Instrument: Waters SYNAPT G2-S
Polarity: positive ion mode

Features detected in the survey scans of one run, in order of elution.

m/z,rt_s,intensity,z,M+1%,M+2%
365.132,727,3.7e2,-,-,-
322.311,727,3.6e2,-,-,-
195.123,727,3.2e2,-,-,-
471.325,727,2.5e2,-,-,-
627.329,727,4.2e2,-,-,-
533.348,727,4.0e2,-,-,-
163.076,727,3.7e2,-,-,-
91.055,727,3.6e2,-,-,-
329.316,727,3.2e2,-,-,-
604.602,727,3.2e2,-,-,-
170.130,727,3.2e2,-,-,-
749.508,727,2.8e2,-,-,-
361.273,727,2.6e2,-,-,-
625.336,727,2.3e2,-,-,-
839.552,727,2.2e2,-,-,-
563.348,727,2.2e2,-,-,-
628.381,727,2.2e2,-,-,-
264.240,727,2.2e2,-,-,-
393.310,727,2.1e2,-,-,-
139.123,727,2.1e2,-,-,-
646.794,727,2.0e2,-,-,-
688.524,727,1.8e2,-,-,-
425.320,728,5.4e2,-,-,-
493.293,728,5.0e2,-,-,-
415.321,728,3.8e2,-,-,-
680.394,728,3.7e2,-,-,-
663.337,728,3.5e2,-,-,-
373.310,728,2.8e2,-,-,-
628.503,728,1.9e2,-,-,-
476.306,728,1.9e2,-,-,-
661.292,728,4.8e2,-,-,-
350.254,728,4.2e2,-,-,-
480.277,728,3.8e2,-,-,-
339.291,728,3.5e2,-,-,-
187.146,728,3.3e2,-,-,-
427.305,728,3.0e2,-,-,-
354.285,728,2.7e2,-,-,-
401.270,728,2.4e2,-,-,-
834.519,728,5.2e2,1,83,-
272.258,728,4.5e2,-,-,-
1056.361,728,4.5e2,-,-,-
545.337,728,4.2e2,-,-,-
933.543,728,3.0e2,-,-,-
643.555,728,2.5e2,-,-,-
474.345,728,2.5e2,-,-,-
509.417,728,2.3e2,-,-,-
355.282,728,2.2e2,-,-,-
513.419,729,2.8e2,-,-,-
552.504,729,2.8e2,-,-,-
429.035,729,2.6e2,-,-,-
601.469,729,2.0e2,-,-,-
792.668,729,2.0e2,-,-,-
769.113,730,4.1e2,-,-,-
521.331,730,1.8e2,-,-,-
566.729,731,4.6e2,-,-,-
907.539,731,2.6e2,-,-,-
194.117,731,2.6e2,-,-,-
329.313,731,2.1e2,-,-,-
445.290,731,4.8e2,-,-,-
646.316,731,4.1e2,-,-,-
840.571,731,3.9e2,-,-,-
452.395,731,3.9e2,-,-,-
789.536,731,3.0e2,-,-,-
109.101,731,2.1e2,-,-,-
834.531,732,5.6e2,-,-,-
445.294,732,5.2e2,-,-,-
679.383,732,5.2e2,-,-,-
568.332,732,4.3e2,-,-,-
531.257,732,4.2e2,-,-,-
551.290,732,4.1e2,-,-,-
267.268,732,3.8e2,-,-,-
281.248,732,3.8e2,-,-,-
487.230,732,3.6e2,-,-,-
644.500,732,3.6e2,-,-,-
429.039,732,3.4e2,-,-,-
672.413,732,3.1e2,-,-,-
408.343,732,3.0e2,-,-,-
1025.615,732,2.9e2,-,-,-
1054.326,732,2.8e2,-,-,-
245.225,732,2.2e2,-,-,-
815.568,732,4.0e2,-,-,-
980.589,732,3.9e2,-,-,-
1036.404,732,3.6e2,-,-,-
401.264,732,3.6e2,-,-,-
533.351,732,3.5e2,-,-,-
457.293,732,3.4e2,-,-,-
643.556,732,3.3e2,-,-,-
907.527,732,3.3e2,-,-,-
805.501,732,3.3e2,-,-,-
170.129,732,3.2e2,-,-,-
652.544,732,3.0e2,-,-,-
304.298,732,2.9e2,-,-,-
297.298,732,2.7e2,-,-,-
488.358,732,2.0e2,-,-,-
603.399,732,1.9e2,-,-,-
1132.449,732,4.0e2,-,-,-
236.168,732,2.5e2,-,-,-
351.099,732,2.3e2,-,-,-
345.246,732,2.0e2,-,-,-
656.567,732,5.2e2,-,-,-
329.318,732,3.9e2,-,-,-
838.561,732,3.4e2,-,-,-
561.387,732,3.0e2,-,-,-
461.326,732,2.8e2,-,-,-
913.560,732,2.7e2,-,-,-
163.039,732,2.4e2,-,-,-
465.391,732,2.1e2,-,-,-
413.289,733,6.2e2,1,31,-
679.396,733,4.0e2,-,-,-
980.597,733,4.0e2,1,77,-
688.157,733,3.7e2,-,-,-
947.501,733,2.1e2,-,-,-
816.564,733,2.1e2,-,-,-
243.117,736,3.0e2,-,-,-
343.090,736,2.5e2,-,-,-
360.362,736,2.4e2,-,-,-
301.144,736,2.1e2,-,-,-
635.346,737,5.2e2,-,-,-
511.194,737,3.7e2,-,-,-
567.233,737,2.8e2,-,-,-
377.325,737,2.7e2,-,-,-
607.325,737,2.1e2,-,-,-
264.063,737,5.9e2,-,-,-
421.338,737,4.6e2,-,-,-
624.330,737,3.8e2,-,-,-
656.574,737,3.2e2,-,-,-
399.307,737,2.9e2,-,-,-
887.549,738,4.9e2,-,-,-
657.328,738,4.8e2,1,56,-
261.125,738,4.4e2,-,-,-
580.525,738,3.5e2,-,-,-
813.529,738,2.9e2,-,-,-
526.309,738,2.8e2,-,-,-
285.243,738,2.7e2,-,-,-
603.288,738,2.5e2,-,-,-
444.332,739,3.7e2,-,-,-
192.042,739,2.8e2,-,-,-
601.518,740,3.8e2,-,-,-
1132.462,740,3.7e2,-,-,-
627.501,740,3.5e2,-,-,-
281.247,740,3.5e2,-,-,-
693.400,740,2.6e2,-,-,-
826.559,740,2.6e2,-,-,-
575.282,740,2.4e2,-,-,-
533.342,740,2.2e2,-,-,-
421.294,741,4.2e2,1,45,-
645.545,741,3.0e2,-,-,-
385.564,741,5.6e2,-,-,-
503.679,741,4.9e2,-,-,-
933.534,741,4.9e2,-,-,-
453.283,741,4.7e2,-,-,-
467.369,741,4.0e2,1,50,-
459.309,741,3.5e2,-,-,-
927.726,741,2.9e2,-,-,-
1054.342,741,2.6e2,-,-,-
170.129,741,2.5e2,-,-,-
366.138,741,2.5e2,-,-,-
183.194,741,2.4e2,-,-,-
591.499,741,2.4e2,-,-,-
336.127,742,4.7e2,-,-,-
425.323,742,2.7e2,-,-,-
937.564,742,2.4e2,-,-,-
840.575,742,3.0e2,-,-,-
911.729,742,2.5e2,-,-,-
888.559,742,6.1e2,-,-,-
635.353,742,6.1e2,-,-,-
521.346,742,3.9e2,-,-,-
787.488,742,3.6e2,-,-,-
419.315,742,3.6e2,-,-,-
236.167,742,3.4e2,-,-,-
339.291,742,3.0e2,-,-,-
194.118,742,2.9e2,-,-,-
929.740,742,2.9e2,-,-,-
479.277,742,2.3e2,-,-,-
385.179,742,2.0e2,-,-,-
417.336,743,3.7e2,-,-,-
433.333,743,3.4e2,-,-,-
411.304,743,2.9e2,-,-,-
295.227,743,2.0e2,-,-,-
263.237,743,6.1e2,-,-,-
365.136,743,6.0e2,-,-,-
566.732,743,5.0e2,-,-,-
91.055,743,4.0e2,-,-,-
901.529,743,4.0e2,-,-,-
526.313,743,3.7e2,-,-,-
285.334,743,3.2e2,-,-,-
738.625,743,2.9e2,-,-,-
927.708,743,2.5e2,-,-,-
761.461,743,2.4e2,-,-,-
647.285,744,6.0e2,-,-,-
672.349,744,5.3e2,-,-,-
1036.384,744,4.7e2,-,-,-
702.498,744,4.7e2,-,-,-
859.531,744,3.9e2,-,-,-
772.518,744,3.5e2,-,-,-
912.545,744,3.4e2,-,-,-
644.494,744,3.0e2,-,-,-
663.340,744,2.8e2,-,-,-
1075.318,744,2.1e2,-,-,-
648.380,744,5.2e2,-,-,-
